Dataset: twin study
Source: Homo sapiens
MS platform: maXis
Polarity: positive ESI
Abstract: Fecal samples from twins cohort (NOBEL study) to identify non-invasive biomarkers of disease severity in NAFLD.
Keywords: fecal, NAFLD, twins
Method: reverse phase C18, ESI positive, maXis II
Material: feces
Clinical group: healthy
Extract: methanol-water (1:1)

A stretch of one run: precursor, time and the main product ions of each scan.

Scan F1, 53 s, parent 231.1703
                     MZ  Relative intensity (%)
===============================================
                86.0970                     100
               185.1660                      48
               214.0163                      46
               191.0382                      38
               101.0669                      31
               194.0754                      31
               224.0569                      30
               132.0994                      29
               133.1032                      27
               178.9481                      27

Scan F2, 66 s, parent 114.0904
                     MZ  Relative intensity (%)
===============================================
               114.0881                     100
                99.0041                      15
                90.9430                       7

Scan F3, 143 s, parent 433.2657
                     MZ  Relative intensity (%)
===============================================
                86.0949                     100
               116.0694                      83
               189.0868                      56
               284.1629                      51
               233.1450                      44
               132.1026                      43
               169.1349                      34
               101.0754                      32
               285.1621                      31
               281.1236                      27

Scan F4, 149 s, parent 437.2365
                     MZ  Relative intensity (%)
===============================================
               437.2373                     100
                86.0957                      21
               248.0635                      13
               240.0810                      12
               351.1625                      12
               207.1437                      11
               245.0843                      11
               263.1296                      10
               110.0707                       9
               129.0987                       9

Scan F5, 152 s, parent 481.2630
                     MZ  Relative intensity (%)
===============================================
               481.2617                     100
                86.0944                      19
               288.1343                      18
               229.1593                      18
               448.5175                      15
               212.0790                      14
               446.1702                      13
                83.0859                      13
               178.0603                      13
               183.0133                      13

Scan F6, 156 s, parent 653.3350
                     MZ  Relative intensity (%)
===============================================
               653.3317                     100
               120.0794                      18
                86.0936                      12
               215.1393                       9
               601.7521                       7
               575.3494                       7
               211.1219                       7
               249.0769                       7
               389.2146                       7
               405.0931                       6

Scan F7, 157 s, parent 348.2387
                     MZ  Relative intensity (%)
===============================================
               229.1452                     100
               348.2378                      34
               263.0527                      19
               136.0714                      16
               230.1443                      15
               205.1045                      13
               259.1000                      13
                98.1071                      12
               194.0580                      12
               301.0694                      12

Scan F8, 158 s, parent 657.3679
                     MZ  Relative intensity (%)
===============================================
               657.3694                     100
               275.1363                       5
               654.3388                       5
               210.0896                       4
               388.2130                       4
               653.3395                       4
               102.0544                       4
               200.1377                       4
               642.8238                       4
               655.3499                       3

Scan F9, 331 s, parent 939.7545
                     MZ  Relative intensity (%)
===============================================
               339.2195                     100
               357.2317                      77
               639.4868                      64
               375.2419                      33
               321.2108                      25
               640.4898                      22
               358.2350                      20
               340.2229                      19
               345.2394                      12
               376.2416                       9

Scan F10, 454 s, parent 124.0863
                     MZ  Relative intensity (%)
===============================================
               124.0859                     100
               109.5144                      12

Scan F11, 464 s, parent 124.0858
                     MZ  Relative intensity (%)
===============================================
               124.0844                     100
                83.0571                      14
               102.9547                       6

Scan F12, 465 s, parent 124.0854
                     MZ  Relative intensity (%)
===============================================
               124.0851                     100
               124.0353                      19
               124.4600                       7
               123.6513                       7
               123.9564                       5
